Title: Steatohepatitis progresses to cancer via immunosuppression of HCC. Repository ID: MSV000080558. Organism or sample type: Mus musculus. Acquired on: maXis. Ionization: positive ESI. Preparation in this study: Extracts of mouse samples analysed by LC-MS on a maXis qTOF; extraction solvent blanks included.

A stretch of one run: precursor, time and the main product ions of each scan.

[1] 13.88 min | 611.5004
ProductMz | RA
----- | -----
611.4993 | 0.96
609.6676 | 0.05
609.4836 | 1.00
609.4291 | 0.20
608.7744 | 0.05
608.6690 | 0.04
608.5719 | 0.04
608.4821 | 0.14
608.4222 | 0.11
608.3728 | 0.05
597.4951 | 0.05
503.4153 | 0.05
427.2494 | 0.05
369.3253 | 0.04
351.3117 | 0.06
330.2534 | 0.14
310.2261 | 0.07
302.2198 | 0.06
284.3253 | 0.06
266.9144 | 0.05
263.1613 | 0.05
171.1227 | 0.08

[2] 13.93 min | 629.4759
ProductMz | RA
----- | -----
629.4750 | 1.00
627.5646 | 0.07
627.4973 | 0.40
627.3771 | 0.03
626.6585 | 0.03
626.5527 | 0.17
626.4839 | 0.06
626.3492 | 0.07
613.5259 | 0.04
561.5015 | 0.08
560.4921 | 0.09
559.7267 | 0.04
417.3792 | 0.03
340.2309 | 0.04
323.1985 | 0.06
320.2457 | 0.03
291.1881 | 0.18
279.2924 | 0.04
268.1353 | 0.03
115.0854 | 0.04
102.0748 | 0.03
99.0802 | 0.03

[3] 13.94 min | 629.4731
ProductMz | RA
----- | -----
629.4760 | 1.00
627.5822 | 0.06
627.4930 | 0.55
626.5842 | 0.07
626.5533 | 0.09
613.5143 | 0.07
560.5028 | 0.08
456.3513 | 0.05
364.2473 | 0.07
347.2206 | 0.08
339.2921 | 0.11
335.2663 | 0.07
324.2122 | 0.06
307.2740 | 0.05
291.1871 | 0.17
195.1466 | 0.06
162.1032 | 0.05
153.0881 | 0.05
137.1321 | 0.05
125.0970 | 0.05
83.0485 | 0.05
81.0720 | 0.05

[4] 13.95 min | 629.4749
ProductMz | RA
----- | -----
629.4758 | 1.00
627.4987 | 0.59
627.3864 | 0.04
626.5525 | 0.20
626.4843 | 0.05
561.4961 | 0.06
560.4969 | 0.20
367.3225 | 0.05
365.3176 | 0.06
351.3075 | 0.04
349.2905 | 0.05
325.2088 | 0.05
324.2076 | 0.04
321.2216 | 0.05
317.2120 | 0.05
292.1955 | 0.06
291.1865 | 0.07
270.7670 | 0.08
264.2628 | 0.08
227.0995 | 0.05
202.1133 | 0.05
159.0763 | 0.04

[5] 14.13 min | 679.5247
ProductMz | RA
----- | -----
679.5320 | 1.00
677.5847 | 0.07
677.5088 | 0.16
677.2214 | 0.05
676.5659 | 0.14
674.4703 | 0.04
633.4233 | 0.06
614.4785 | 0.11
613.4732 | 0.13
613.4216 | 0.05
613.2405 | 0.05
600.6142 | 0.05
600.5298 | 0.04
572.5193 | 0.04
537.4927 | 0.06
537.4492 | 0.04
352.1248 | 0.05
307.2694 | 0.04
267.1249 | 0.04
233.1507 | 0.05
188.0434 | 0.04
115.0361 | 0.05

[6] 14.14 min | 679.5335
ProductMz | RA
----- | -----
679.5278 | 1.00
677.5055 | 0.16
676.5459 | 0.05
676.4523 | 0.04
631.4220 | 0.04
630.4846 | 0.04
614.4704 | 0.05
613.4812 | 0.08
613.4360 | 0.05
538.5193 | 0.05
538.4864 | 0.06
537.4827 | 0.06
484.3546 | 0.04
444.3911 | 0.04
358.2981 | 0.07
324.2504 | 0.04
313.2099 | 0.05
308.2621 | 0.04
206.1370 | 0.04
205.1901 | 0.05
181.1147 | 0.04
137.1319 | 0.04

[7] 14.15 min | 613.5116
ProductMz | RA
----- | -----
613.5152 | 1.00
611.5046 | 0.65
611.4103 | 0.05
611.3204 | 0.08
610.5681 | 0.06
610.5376 | 0.07
610.4810 | 0.19
609.4823 | 0.06
593.5698 | 0.05
548.9264 | 0.05
531.4395 | 0.04
408.4653 | 0.05
373.2727 | 0.05
329.2481 | 0.05
328.3186 | 0.05
315.2869 | 0.05
271.2115 | 0.05
265.2658 | 0.05
236.2332 | 0.05
219.2121 | 0.05
189.1690 | 0.05
133.1045 | 0.04

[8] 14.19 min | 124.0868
ProductMz | RA
----- | -----
124.0854 | 1.00
124.0418 | 0.05
123.9619 | 0.11
123.0886 | 0.34

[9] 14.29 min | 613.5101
ProductMz | RA
----- | -----
613.5168 | 1.00
611.5008 | 0.35
610.4972 | 0.22
606.0817 | 0.04
605.1447 | 0.04
599.5112 | 0.07
599.4148 | 0.05
571.3713 | 0.08
523.6185 | 0.07
472.3918 | 0.04
458.4845 | 0.10
433.3966 | 0.04
337.2890 | 0.07
291.1631 | 0.07
259.7397 | 0.03
241.2190 | 0.05
237.2215 | 0.06
237.1848 | 0.04
223.1199 | 0.06
195.1161 | 0.06
161.1339 | 0.09
135.1148 | 0.08

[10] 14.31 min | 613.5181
ProductMz | RA
----- | -----
613.5129 | 1.00
611.4976 | 0.40
604.9631 | 0.06
599.4859 | 0.03
598.9828 | 0.03
572.3643 | 0.05
569.4818 | 0.05
530.0648 | 0.03
525.4347 | 0.03
405.3360 | 0.03
378.2844 | 0.04
369.3032 | 0.04
358.3141 | 0.03
357.2758 | 0.03
355.0725 | 0.05
337.2652 | 0.03
313.2074 | 0.03
305.2823 | 0.03
299.0667 | 0.03
252.2720 | 0.05
199.1572 | 0.05
169.0390 | 0.03

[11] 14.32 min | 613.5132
ProductMz | RA
----- | -----
613.5138 | 1.00
611.4962 | 0.43
611.3692 | 0.04
611.1912 | 0.07
610.5778 | 0.06
610.4996 | 0.19
610.4493 | 0.05
593.5864 | 0.04
593.5405 | 0.04
494.5666 | 0.04
384.9486 | 0.04
381.2652 | 0.04
355.0557 | 0.05
334.2439 | 0.03
282.2747 | 0.05
272.1390 | 0.04
265.2773 | 0.04
263.1685 | 0.05
243.2055 | 0.04
223.1313 | 0.04
158.0687 | 0.04
133.0984 | 0.05

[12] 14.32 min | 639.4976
ProductMz | RA
----- | -----
639.4973 | 1.00
637.6990 | 0.03
637.4849 | 0.10
636.5259 | 0.14
636.4849 | 0.09
635.5079 | 0.06
607.5275 | 0.04
501.4447 | 0.03
497.3937 | 0.07
481.3616 | 0.03
398.2942 | 0.06
358.2831 | 0.04
350.3416 | 0.04
320.2891 | 0.04
303.2238 | 0.04
283.2709 | 0.05
280.2559 | 0.05
264.2673 | 0.08
211.1514 | 0.05
129.0905 | 0.05
115.0867 | 0.04
